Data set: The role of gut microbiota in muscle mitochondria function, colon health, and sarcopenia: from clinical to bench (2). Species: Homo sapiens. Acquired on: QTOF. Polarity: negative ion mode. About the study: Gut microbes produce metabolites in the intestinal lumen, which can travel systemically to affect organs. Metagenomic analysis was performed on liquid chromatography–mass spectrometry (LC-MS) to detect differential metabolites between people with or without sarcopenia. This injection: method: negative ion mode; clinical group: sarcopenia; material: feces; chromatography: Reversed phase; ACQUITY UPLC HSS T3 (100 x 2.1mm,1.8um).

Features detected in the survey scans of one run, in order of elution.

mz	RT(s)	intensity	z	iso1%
200.863	92	8.1e2	-	-
202.861	92	5.8e2	-	-
271.939	92	5.2e2	-	-
182.897	92	4.3e2	-	-
384.934	92	4.0e2	-	-
247.954	93	6.9e2	-	-
275.907	93	6.2e2	-	-
331.960	93	5.3e2	-	-
307.916	93	4.1e2	-	-
219.881	93	3.9e2	-	-
311.874	93	3.0e2	-	-
185.047	93	2.2e2	-	-
263.976	93	5.1e2	-	-
285.928	93	4.5e2	-	-
255.858	93	4.2e2	-	-
295.984	93	3.2e2	-	-
241.928	94	4.4e2	-	-
257.076	95	7.2e2	-	-
188.093	95	3.8e2	-	-
138.031	95	1.2e3	-	-
154.026	95	5.1e2	-	-
138.056	95	3.3e2	-	-
158.847	96	4.4e2	-	-
357.872	96	3.5e2	-	-
141.018	96	3.4e2	-	-
363.081	96	3.3e2	-	-
217.119	96	4.3e2	-	-
180.830	96	3.2e2	-	-
253.082	97	3.3e2	-	-
201.834	98	4.1e2	-	-
177.023	98	3.6e2	-	-
179.841	98	5.6e2	-	-
243.897	98	4.7e2	-	-
145.862	98	3.3e2	-	-
227.904	98	3.2e2	-	-
209.949	99	4.6e2	-	-
222.952	99	3.5e2	-	-
332.146	99	3.0e2	-	-
103.921	99	8.3e2	-	-
223.845	99	5.1e2	-	-
97.961	99	4.2e2	-	-
203.886	99	3.6e2	-	-
184.885	99	2.9e2	-	-
244.130	100	6.6e2	-	-
245.895	100	2.7e2	-	-
178.834	100	1.1e3	-	-
170.884	100	5.2e2	-	-
175.025	100	4.3e2	-	-
210.900	100	3.9e2	-	-
197.903	100	3.3e2	-	-
215.103	101	6.0e2	-	-
192.958	101	3.7e2	-	-
258.145	101	6.7e2	-	-
224.827	101	5.6e2	-	-
201.124	102	5.7e2	-	-
229.003	102	2.8e2	-	-
387.140	102	1.0e3	-	-
134.047	102	5.1e2	-	-
302.066	102	4.4e2	-	-
282.919	102	4.2e2	-	-
232.975	102	2.9e2	-	-
250.984	103	6.0e2	-	-
153.017	103	5.6e2	-	-
283.130	103	5.6e2	-	-
183.879	103	3.7e2	-	-
185.962	103	3.7e2	-	-
181.054	103	3.6e2	-	-
269.113	103	3.0e2	-	-
187.061	103	2.4e2	-	-
69.035	103	1.1e3	-	-
295.870	103	8.8e2	-	-
220.931	103	5.7e2	-	-
266.950	103	4.6e2	-	-
139.888	103	3.4e2	-	-
195.053	104	6.9e2	-	-
231.978	104	5.5e2	-	-
216.012	104	4.0e2	-	-
117.056	104	1.1e3	-	-
187.108	104	7.8e2	-	-
316.151	104	4.4e2	-	-
261.978	104	3.2e2	-	-
264.051	105	4.2e2	-	-
231.135	105	6.3e2	-	-
158.847	105	3.7e2	-	-
222.830	106	5.8e2	-	-
432.103	106	3.9e2	-	-
289.092	106	4.0e2	-	-
201.835	107	3.0e2	-	-
115.040	107	6.0e2	-	-
123.902	107	4.0e2	-	-
393.893	107	3.4e2	-	-
284.021	108	7.3e2	-	-
171.030	108	6.3e2	-	-
324.912	108	5.2e2	-	-
246.075	108	5.1e2	-	-
254.976	108	4.8e2	-	-
89.025	108	4.2e2	-	-
351.132	108	3.8e2	-	-
480.028	108	3.8e2	-	-
315.956	108	3.3e2	-	-
325.035	108	3.3e2	-	-
288.935	108	3.1e2	-	-
146.966	109	8.5e2	-	-
103.055	109	7.7e2	-	-
249.049	109	6.1e2	-	-
222.031	109	5.6e2	-	-
202.072	109	5.3e2	-	-
326.910	109	4.9e2	-	-
279.019	109	3.8e2	-	-
229.071	109	3.6e2	-	-
258.061	109	3.4e2	-	-
186.856	109	2.6e2	-	-
234.051	110	3.5e2	-	-
203.887	110	2.8e2	-	-
141.017	111	3.3e2	-	-
145.862	111	3.3e2	-	-
108.020	111	1.1e3	-	-
130.943	111	4.5e2	-	-
211.083	112	3.8e2	-	-
59.015	112	3.2e2	-	-
403.921	112	7.0e2	-	-
304.079	112	6.1e2	-	-
365.946	112	5.9e2	-	-
223.846	112	3.8e2	-	-
210.900	112	3.5e2	-	-
279.055	112	3.2e2	-	-
117.055	113	1.0e3	-	-
401.924	113	6.1e2	-	-
108.046	113	5.7e2	-	-
173.082	113	5.1e2	-	-
231.135	113	4.8e2	-	-
302.172	113	2.9e2	-	-
94.030	113	2.8e2	-	-
130.088	113	2.7e2	-	-
152.036	113	7.1e2	-	-
367.943	113	4.4e2	-	-
316.150	113	3.9e2	-	-
124.891	113	3.6e2	-	-
240.051	114	5.7e2	-	-
156.067	114	4.5e2	-	-
360.176	114	4.4e2	-	-
243.897	114	4.1e2	-	-
187.061	114	3.3e2	-	-
227.056	114	4.3e2	-	-
243.893	114	3.4e2	-	-
285.060	115	3.6e2	-	-
983.990	115	3.5e2	-	-
173.045	115	3.8e2	-	-
330.166	115	3.8e2	-	-
210.125	116	5.8e2	-	-
288.156	116	5.4e2	-	-
396.126	116	7.1e2	-	-
369.141	116	5.5e2	-	-
271.083	116	5.4e2	-	-
269.066	116	4.5e2	-	-
196.062	116	3.5e2	-	-
190.051	116	3.1e2	-	-
211.047	117	6.6e2	-	-
165.913	117	6.3e2	-	-
358.976	117	4.6e2	-	-
283.040	117	4.2e2	-	-
189.957	117	1.2e3	-	-
209.948	117	4.3e2	-	-
171.030	118	4.9e2	-	-
428.214	118	3.9e2	-	-
232.975	118	3.7e2	-	-
334.931	118	3.5e2	-	-
259.082	118	4.8e2	-	-
300.156	118	4.0e2	-	-
97.960	118	2.9e2	-	-
245.114	119	3.5e2	-	-
309.119	119	4.1e2	-	-
223.844	119	3.9e2	-	-
184.885	119	3.2e2	-	-
277.089	120	3.8e2	-	-
258.145	120	3.7e2	-	-
116.928	120	3.4e2	-	-
302.136	120	2.5e2	-	-
144.045	120	7.6e2	-	-
229.156	121	8.4e2	-	-
222.952	121	4.0e2	-	-
357.077	121	2.9e2	-	-
232.028	121	5.4e2	-	-
277.119	121	5.1e2	-	-
201.888	121	4.0e2	-	-
201.802	121	4.0e2	-	-
158.082	122	9.6e2	-	-
108.046	122	4.1e2	-	-
188.035	122	3.2e2	-	-
229.071	122	3.0e2	-	-
330.167	122	6.7e2	-	-
303.079	122	4.8e2	-	-
333.074	122	4.6e2	-	-
373.172	122	3.7e2	-	-
316.151	122	3.0e2	-	-
344.965	123	1.0e3	-	-
449.128	123	5.0e2	-	-
308.988	123	4.4e2	-	-
253.072	123	4.3e2	-	-
338.051	123	3.8e2	-	-
